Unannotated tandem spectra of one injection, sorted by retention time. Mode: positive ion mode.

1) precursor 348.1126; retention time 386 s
MAJOR, 40-100%:
149.0561
MODERATE, 10-40%:
105.0301	150.0603	163.0709	207.0653	210.9909	233.0369
MINOR, 0-10%:
106.0319	111.1130	121.0982	137.0953	197.0115	230.1337	249.2170	251.0918	273.0203	287.0912	291.2611

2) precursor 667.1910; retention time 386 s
MAJOR, 40-100%:
337.1023
MODERATE, 10-40%:
338.1044	353.0751
MINOR, 0-10%:
149.0567	339.1134	351.0780	354.0781	373.2237	391.2360	665.4495

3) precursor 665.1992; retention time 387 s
MAJOR, 40-100%:
337.1019
MODERATE, 10-40%:
338.1060	353.0757
MINOR, 0-10%:
149.0575	351.0842	354.0814

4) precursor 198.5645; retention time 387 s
MAJOR, 40-100%:
105.0294
MODERATE, 10-40%:
77.0329	101.0175	106.0276	120.0258	121.0266	137.0423	139.0710	145.0166	173.0129	173.0336	181.0327	182.0328	186.0341	189.0325	197.0103
MINOR, 0-10%:
155.0888	163.0085

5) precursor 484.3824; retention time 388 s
MAJOR, 40-100%:
105.0294	149.0560	459.1273
MODERATE, 10-40%:
326.1054	329.0851	355.1004	460.1287	461.1290
MINOR, 0-10%:
106.0318	150.0597	199.0444	207.0492	225.0576	303.0704	327.1063	331.0838	356.1035	357.1006

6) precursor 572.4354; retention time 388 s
MAJOR, 40-100%:
261.1074	337.1029
MODERATE, 10-40%:
338.1067
MINOR, 0-10%:
149.0583	259.0958	334.0906	337.1549	555.4091

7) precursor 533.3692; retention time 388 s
MAJOR, 40-100%:
533.3710
MODERATE, 10-40%:
149.0557	531.3615
MINOR, 0-10%:
105.0265	163.0703	216.0824	225.0524	252.1355	259.2085	278.7028	303.1994	329.0762	337.1119	338.1078	347.1924	355.0992	356.1093	459.1289

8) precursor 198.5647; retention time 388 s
MAJOR, 40-100%:
105.0286
MODERATE, 10-40%:
77.0334	105.0875	145.0098	154.0926	163.0236	181.0322	197.0600
MINOR, 0-10%:
95.0797	104.9679	119.0297	143.0695	149.0411	160.0951	182.0315	183.0279	186.0375	191.0346

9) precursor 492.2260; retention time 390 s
MAJOR, 40-100%:
334.0937
MODERATE, 10-40%:
149.0563	335.0944	475.1043	489.3388
MINOR, 0-10%:
105.0284	336.0894	371.0749	389.0904	476.1134	490.3439

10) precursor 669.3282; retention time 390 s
MAJOR, 40-100%:
353.0761	373.2242	391.2360
MODERATE, 10-40%:
337.1002	338.1037	354.0768	355.2113	374.2260	392.2382	669.3231
MINOR, 0-10%:
339.2506	352.0823	355.0932	356.2154	357.1881	357.2636	371.2111	417.0897

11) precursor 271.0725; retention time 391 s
MAJOR, 40-100%:
105.0290	149.0569
MODERATE, 10-40%:
150.0594	158.1849	199.0407
MINOR, 0-10%:
77.0369	118.9990	121.0909	128.0148	135.1113	137.0062	137.0915	160.9858	181.0428	215.0253	217.1938	230.1370	245.1251

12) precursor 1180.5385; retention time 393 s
MAJOR, 40-100%:
503.2746	623.3255	683.3420	743.3641	924.4213	983.4510	1043.4585	1103.5011	1180.5444
MODERATE, 10-40%:
337.1115	353.0923	563.2938	564.3145	684.3636	744.3685	803.3783	1044.4727	1046.4491

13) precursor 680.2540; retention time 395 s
MAJOR, 40-100%:
337.1031	365.1344
MODERATE, 10-40%:
338.1071	366.1379
MINOR, 0-10%:
233.0739	353.0984	367.1416

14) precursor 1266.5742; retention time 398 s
MAJOR, 40-100%:
829.4075	889.4166	1190.5414	1266.5796
MODERATE, 10-40%:
119.0810	589.3163	663.2904	710.3480	710.3713	769.3842	770.3617	830.3901	958.5712	979.9064	1009.4561	1069.4767	1070.4952	1129.5253

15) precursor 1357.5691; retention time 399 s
MAJOR, 40-100%:
1357.5706
MINOR, 0-10%:
95.0841	337.0988	338.1006	365.1302	391.2557	581.0856	617.3339	676.3696	865.2624	865.8853	937.4122	1216.5541	1297.5411	1352.6035	1353.6111	1354.6089	1355.6217

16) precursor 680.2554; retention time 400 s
MAJOR, 40-100%:
351.1186	365.1337
MODERATE, 10-40%:
337.1029	366.1380
MINOR, 0-10%:
338.1047	352.1209

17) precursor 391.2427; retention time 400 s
MAJOR, 40-100%:
105.0288
MODERATE, 10-40%:
106.0322	149.0558	163.0738
MINOR, 0-10%:
105.0611	145.0601	147.1395	157.0939	160.9909	170.9509	195.0595	222.0919	223.1221	225.0979	231.0633	233.0026	258.1207	383.3925

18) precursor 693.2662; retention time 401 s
MAJOR, 40-100%:
351.1194	365.1352
MODERATE, 10-40%:
352.1222	366.1362
MINOR, 0-10%:
133.0816	337.1041

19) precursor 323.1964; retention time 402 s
MAJOR, 40-100%:
109.0005	136.9962
MODERATE, 10-40%:
155.0079
MINOR, 0-10%:
98.9791	138.0003

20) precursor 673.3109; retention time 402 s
MAJOR, 40-100%:
345.1778
MODERATE, 10-40%:
163.0711	346.1816	351.1201
MINOR, 0-10%:
133.0809	149.0559	289.1150	352.1231

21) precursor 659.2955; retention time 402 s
MAJOR, 40-100%:
345.1776
MODERATE, 10-40%:
149.0573	163.0718	337.1023	346.1821	351.1193
MINOR, 0-10%:
289.1165	335.1205	338.1117	347.1855	365.1332

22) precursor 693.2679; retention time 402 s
MAJOR, 40-100%:
351.1177	365.1343
MODERATE, 10-40%:
352.1257	366.1383
MINOR, 0-10%:
133.0840	177.1091	367.1378

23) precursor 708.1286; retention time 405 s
MAJOR, 40-100%:
133.0823	365.1330
MODERATE, 10-40%:
165.0879	175.0945	177.1098	195.0629	221.1346	245.0758	283.1717	291.2303	333.2137	335.2528	337.1016	366.1393	397.1248
MINOR, 0-10%:
232.1227	247.2003	276.1498

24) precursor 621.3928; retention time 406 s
MAJOR, 40-100%:
133.0824	177.1084	221.1354	247.2025	291.2296
MODERATE, 10-40%:
89.0563	165.0878	166.0865	175.0933	239.1433	273.2199	283.1716	292.2321	327.1957	337.1024	407.2032	451.2271	495.2531

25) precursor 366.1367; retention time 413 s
MAJOR, 40-100%:
105.0285	366.1383
MODERATE, 10-40%:
102.0493	105.0568	107.0310	107.0783	149.0612	163.0722	168.0644	174.1357	206.0118	219.1100	227.0047	227.1762	230.0980	249.8741	261.1108	279.0929

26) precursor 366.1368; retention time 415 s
MAJOR, 40-100%:
105.0282	111.1127	134.9910	163.0675	203.0574	219.0120	366.1392
MODERATE, 10-40%:
131.0755	163.1293	164.9767	168.1540	171.1143	215.0169	221.1161	231.0385	299.8592

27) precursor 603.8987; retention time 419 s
MAJOR, 40-100%:
133.0821	177.1093	247.2031	291.2294	365.1331
MODERATE, 10-40%:
87.0400	89.0548	121.0601	131.0661	147.0768	165.0881	175.0934	209.1140	221.1359	248.2061	261.1081	292.2319	407.2010

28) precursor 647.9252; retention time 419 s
MAJOR, 40-100%:
133.0821	177.1094	247.2025	291.2287	337.1035
MODERATE, 10-40%:
87.0403	89.0552	121.0621	147.0782	165.0877	175.0948	219.1209	221.1369	255.1578	265.1602	335.2529	614.3581	614.8584

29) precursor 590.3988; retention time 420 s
MAJOR, 40-100%:
133.0819	177.1089	247.2032	291.2290
MODERATE, 10-40%:
89.0541	121.0607	165.0873	175.0929	188.0991	209.1147	221.1356	248.2047	265.1621	283.1736	292.2330	335.2538	407.2009	451.2295

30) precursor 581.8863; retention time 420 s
MAJOR, 40-100%:
133.0813	165.0877	177.1087	247.2040	291.2286
MODERATE, 10-40%:
89.0550	121.0601	147.0764	149.0929	175.0931	199.1226	209.1131	221.1359	265.1586	273.2210	283.1713	292.2357	451.2289

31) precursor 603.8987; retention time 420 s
MAJOR, 40-100%:
133.0817	291.2290	365.1346
MODERATE, 10-40%:
165.0869	175.0928	177.1084	209.1137	247.2032	261.1074	366.1365	570.8345
MINOR, 0-10%:
89.0554	121.0602	134.0856	147.0774	221.1347	451.2287	570.3337

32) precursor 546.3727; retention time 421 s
MAJOR, 40-100%:
133.0821	163.0726	177.1092	247.2023	291.2298
MODERATE, 10-40%:
89.0542	121.0597	147.0765	149.0558	165.0868	166.0870	193.0832	209.1163	221.1354	292.2324	337.0996	351.1435	407.1996

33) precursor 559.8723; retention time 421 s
MAJOR, 40-100%:
89.0557	121.0609	133.0822	165.0875	177.1084	209.1133	247.2048	291.2310
MODERATE, 10-40%:
131.0662	147.0762	155.0977	175.0936	221.1395	248.2043	283.1713	292.2330	335.2589	451.2263

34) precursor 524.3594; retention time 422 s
MAJOR, 40-100%:
163.0712	354.1369	487.1586	488.1601
MODERATE, 10-40%:
89.0550	105.0295	121.0608	133.0818	165.0885	177.1093	247.2037	291.2301	355.1371	489.1591
MINOR, 0-10%:
147.0749	164.0747	451.2309	495.2552

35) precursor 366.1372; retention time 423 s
MAJOR, 40-100%:
105.0289	366.1367
MODERATE, 10-40%:
106.0344	163.0733	244.0976
MINOR, 0-10%:
108.0237	135.1131	149.0917	165.0768	201.0045	215.0203	236.0249	243.0910

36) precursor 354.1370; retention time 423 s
MAJOR, 40-100%:
105.0289	163.0724
MODERATE, 10-40%:
199.0406	303.0674	343.1026
MINOR, 0-10%:
106.0318	164.0746	181.0308	239.0714	281.1002	325.0909	344.1002

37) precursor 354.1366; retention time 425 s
MAJOR, 40-100%:
105.0289	163.0718
MODERATE, 10-40%:
199.0423	303.0690
MINOR, 0-10%:
106.0323	145.0592	164.0754	201.0369	239.0744	263.0884	281.0969	325.0871	343.1010

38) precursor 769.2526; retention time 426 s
MAJOR, 40-100%:
427.1050
MODERATE, 10-40%:
365.1326	399.1104	428.1083	445.1152	446.1204
MINOR, 0-10%:
133.0842	163.0723	291.2255	429.1115	430.1048

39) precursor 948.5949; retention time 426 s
MAJOR, 40-100%:
948.5946
MINOR, 0-10%:
90.0674	133.0803	166.0898	177.1073	275.2227	292.2393	293.2352	365.1310	366.1420	427.3579	489.2039	650.2616	651.3138	675.2728	775.3392	944.6481	945.6453

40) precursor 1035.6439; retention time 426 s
MAJOR, 40-100%:
1035.6442
MODERATE, 10-40%:
691.3146	692.3253	1031.6876	1032.7002
MINOR, 0-10%:
133.0823	165.0881	292.2364	365.1392	461.3519	693.3195	693.4109	694.3246	709.3131	710.3380	737.2799	1014.6556	1033.6763

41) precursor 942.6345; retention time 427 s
MAJOR, 40-100%:
133.0816	291.2291	942.6333
MODERATE, 10-40%:
89.0536	131.0665	175.0923	177.1097	219.1182	221.1346	247.2030	273.2210	335.2574	365.1369	925.6050
MINOR, 0-10%:
165.0869	209.1171	211.1248	255.1538

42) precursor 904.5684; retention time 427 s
MAJOR, 40-100%:
904.5698
MINOR, 0-10%:
93.0670	99.0432	115.0715	118.0900	133.0836	329.1387	365.1414	392.6808	434.6882	494.7195	599.4770	632.2664	662.2762	752.8154	884.5938	900.6026	902.3828

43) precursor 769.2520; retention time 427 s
MAJOR, 40-100%:
427.1047	445.1138
MODERATE, 10-40%:
365.1328	399.1086	428.1087	446.1204
MINOR, 0-10%:
133.0794	163.0726	291.2259	323.0778	366.1390	429.1080	447.1187	448.0891

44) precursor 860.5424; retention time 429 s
MAJOR, 40-100%:
860.5421
MINOR, 0-10%:
133.0814	147.0743	163.0702	164.0767	177.1125	184.0735	199.1076	247.2083	305.2418	365.1361	366.1395	373.7067	460.2827	511.7369	517.3810	675.3132	857.5724

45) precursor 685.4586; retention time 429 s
MAJOR, 40-100%:
133.0831	261.2196	305.2451	365.1331	683.4368
MODERATE, 10-40%:
89.0541	147.0746	163.0741	165.0854	177.1081	221.1369	243.1465	344.2285	344.3146	362.1281	671.4927	677.4420	685.4518

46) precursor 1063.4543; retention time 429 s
MAJOR, 40-100%:
721.3076	739.3144
MODERATE, 10-40%:
722.3087	723.3051	740.3187
MINOR, 0-10%:
163.0717	365.1317	613.3467	724.3032	725.3126	741.3088	1059.6973	1060.6946	1061.7002

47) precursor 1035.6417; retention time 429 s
MAJOR, 40-100%:
1035.6407
MODERATE, 10-40%:
365.1361	691.3081	692.3201	709.3384	710.3265	1032.6888
MINOR, 0-10%:
517.7496	635.8320	668.4094	692.3630	693.2993	693.3351	693.3893	694.3970	711.3288	1031.6853	1033.6830

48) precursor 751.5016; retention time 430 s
MAJOR, 40-100%:
411.1259	751.5101
MODERATE, 10-40%:
133.0824	177.1092	221.1359	305.2463	365.1425	412.1270	749.4973
MINOR, 0-10%:
89.0573	131.0670	227.1336	261.2270	287.2397	291.2328	292.2357	439.0923	747.5661

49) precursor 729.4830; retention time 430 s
MAJOR, 40-100%:
727.4584
MODERATE, 10-40%:
365.1354	729.4734
MINOR, 0-10%:
133.0830	163.0737	175.0980	177.1079	221.1389	228.1309	261.2188	305.2445	383.1120	384.1184	385.1752	385.2165	389.2655	469.3826	721.4790

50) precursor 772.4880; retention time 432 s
MAJOR, 40-100%:
772.4884
MODERATE, 10-40%:
365.1334	427.1058	428.1068
MINOR, 0-10%:
133.0819	149.0542	163.0730	165.0845	177.1095	291.2281	366.1345	431.2440	445.1182	446.1208	497.0691	769.3745	769.5046	770.3542

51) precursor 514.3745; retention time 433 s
MAJOR, 40-100%:
133.0825	177.1095	362.1234
MODERATE, 10-40%:
85.0973	89.0549	161.1134	163.0757	164.0777	175.0962	221.1347	252.0752	265.1607	301.1058	327.2000	363.1238	487.1611	495.3862	503.1363

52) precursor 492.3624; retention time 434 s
MAJOR, 40-100%:
133.0827	177.1075
MODERATE, 10-40%:
87.0377	89.0558	91.0537	137.1010	159.0954	163.0709	183.1011	221.1376	271.2591	289.1611	327.1955	337.1954	373.2315	377.2130	415.2448	481.2652

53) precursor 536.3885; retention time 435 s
MAJOR, 40-100%:
133.0835	177.1086
MODERATE, 10-40%:
87.0406	89.0557	111.1137	144.0731	163.0708	227.2406	241.2157	261.0753	283.1700	309.1904	353.2152	362.1192	363.1678	375.2046	441.2661	503.1339

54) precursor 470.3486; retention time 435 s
MAJOR, 40-100%:
133.0823
MODERATE, 10-40%:
89.0523	105.0309	177.1069	221.1351	265.1582	283.1695	309.1837	365.1451	411.1229
MINOR, 0-10%:
121.0992	134.0839	149.0570	149.0860	163.0717	239.1400	284.0898	302.1241

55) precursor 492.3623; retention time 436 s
MAJOR, 40-100%:
133.0826	177.1109
MODERATE, 10-40%:
89.0542	117.0861	127.1424	131.0669	155.0971	175.0925	177.0543	221.1383	239.1536	265.1605	283.1734	289.1575	291.1656	309.1856	315.2874	371.2313

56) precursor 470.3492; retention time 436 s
MAJOR, 40-100%:
89.0547	133.0822	177.1103
MODERATE, 10-40%:
85.0957	103.0601	117.0860	149.0575	163.0708	175.0939	188.0867	221.1332	239.1045	266.0826	277.1908	283.1736	291.1665	331.1685	375.1945

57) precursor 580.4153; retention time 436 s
MAJOR, 40-100%:
133.0821	177.1064
MODERATE, 10-40%:
89.0538	178.1052	183.2108	241.2111	265.1582	271.2651	283.1728	301.1401	305.2433	309.1872	333.1838	365.1389	367.1382	415.2517	485.2906	578.3405

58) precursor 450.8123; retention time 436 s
MAJOR, 40-100%:
89.0536	133.0814	177.1128	239.1034	241.2141	283.0932	333.1949
MODERATE, 10-40%:
107.0416	108.0794	195.1243	221.1375	265.1628	289.1602	292.0959	297.2163	327.2076	433.1961	437.2271

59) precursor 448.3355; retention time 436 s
MAJOR, 40-100%:
89.0548	133.0824	177.1096	283.0895
MODERATE, 10-40%:
85.0938	105.0277	149.0564	163.1449	166.0919	168.1053	212.1276	239.0694	239.1033	309.1947	319.1844	353.2073	433.1872	445.2228

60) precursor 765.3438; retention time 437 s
MAJOR, 40-100%:
365.1337
MODERATE, 10-40%:
366.1382	423.1981
MINOR, 0-10%:
367.1366	424.2003

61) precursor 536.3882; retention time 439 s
MAJOR, 40-100%:
133.0816	177.1093	261.1070
MODERATE, 10-40%:
89.0550	117.0826	155.0981	166.0872	178.1101	221.1370	239.1474	271.2618	333.1824	337.1990	355.2186
MINOR, 0-10%:
127.1430	338.2064	371.2209	439.2668

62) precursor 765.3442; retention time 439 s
MAJOR, 40-100%:
365.1333	423.1970
MODERATE, 10-40%:
366.1360
MINOR, 0-10%:
367.1399	424.1999

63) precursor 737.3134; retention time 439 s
MAJOR, 40-100%:
337.1022	423.1977
MODERATE, 10-40%:
261.1077	338.1063	381.1263	424.1998
MINOR, 0-10%:
425.2027

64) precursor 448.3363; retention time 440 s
MAJOR, 40-100%:
133.0824	149.0564
MODERATE, 10-40%:
87.0421	89.0554	105.0274	163.0701	175.0927	177.1088	193.0822	195.0759
MINOR, 0-10%:
147.1171	150.0631	221.0548	221.1325	241.2162	247.2436	265.1585	433.1967

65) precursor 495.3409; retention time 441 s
MAJOR, 40-100%:
133.0817	177.1089
MODERATE, 10-40%:
89.0553	166.0855	221.1363	241.2131	283.1703	289.1558	333.1862
MINOR, 0-10%:
134.0842	149.0558	149.1284	239.1465	265.1673	309.1889	327.1964	334.1921	415.2564

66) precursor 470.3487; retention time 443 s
MAJOR, 40-100%:
133.0820	177.1096
MODERATE, 10-40%:
89.0537	178.1085	221.1358	283.1699
MINOR, 0-10%:
127.1436	131.0672	183.2108	188.0946	199.1235	261.1077	265.1607	289.1587	309.1902	333.1782	371.2208	377.2106

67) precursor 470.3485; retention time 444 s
MAJOR, 40-100%:
133.0812	177.1093
MODERATE, 10-40%:
89.0544	221.1327	283.1760	309.1869
MINOR, 0-10%:
134.0841	175.0901	199.0933	261.1071	265.1579	271.2582	289.1596	333.1898	353.2188	362.3140	371.2376	371.2883

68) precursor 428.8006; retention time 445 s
MAJOR, 40-100%:
309.2753
MODERATE, 10-40%:
133.0816	177.1101	310.2792	324.3228
MINOR, 0-10%:
89.0550	97.0957	134.0816	149.0579	159.1134	178.1137	183.2046	289.1541	325.3264	333.1875	337.1750	377.2177	419.2217

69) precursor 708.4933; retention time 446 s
MAJOR, 40-100%:
708.4940
MODERATE, 10-40%:
365.1333
MINOR, 0-10%:
366.1369

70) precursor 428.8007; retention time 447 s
MAJOR, 40-100%:
309.2771
MODERATE, 10-40%:
133.0811	177.1088	310.2832	324.3238
MINOR, 0-10%:
89.0576	153.0849	221.1377	283.1769	289.1553	311.2830	371.2207	375.1984	377.2169	385.2494	406.2526	407.2552	409.3383

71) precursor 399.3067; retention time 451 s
MAJOR, 40-100%:
399.3062
MODERATE, 10-40%:
123.0036	141.0143	150.9990	169.0099
MINOR, 0-10%:
95.0081	109.1022	113.0210	142.0235	187.0217	197.0045	197.0777	283.2613	305.2351	309.2767	357.2500	371.2059	397.2934

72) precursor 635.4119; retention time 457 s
MAJOR, 40-100%:
635.4123
MODERATE, 10-40%:
337.1014	633.4217
MINOR, 0-10%:
144.1107	145.0994	184.0712	219.1338	309.1472	319.2251	321.1313	338.1040	341.2579	355.6577	373.2308	472.3539	576.4066	632.4202	633.8894

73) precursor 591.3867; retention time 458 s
MAJOR, 40-100%:
589.3914	591.3847
MINOR, 0-10%:
111.1175	121.0949	163.0664	191.1392	193.1411	213.1588	337.0978	354.2393	358.1965	373.2206	411.3608	412.3503	517.2701	547.3532	588.4083	589.3336

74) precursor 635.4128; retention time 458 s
MAJOR, 40-100%:
337.1025	633.4178	635.4130
MODERATE, 10-40%:
338.1051	632.4153
MINOR, 0-10%:
83.0814	106.0438	109.1012	184.0690	291.1593	291.2244	319.1432	341.2632	365.1152	365.1351	444.3343	515.3764	631.4142

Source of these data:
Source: Homo sapiens
MS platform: maXis
Study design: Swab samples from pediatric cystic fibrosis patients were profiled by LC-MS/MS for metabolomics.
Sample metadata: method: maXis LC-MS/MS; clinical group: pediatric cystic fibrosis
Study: Pediatric CF samples
Tags: Cystic fibrosis, pediatric
Repository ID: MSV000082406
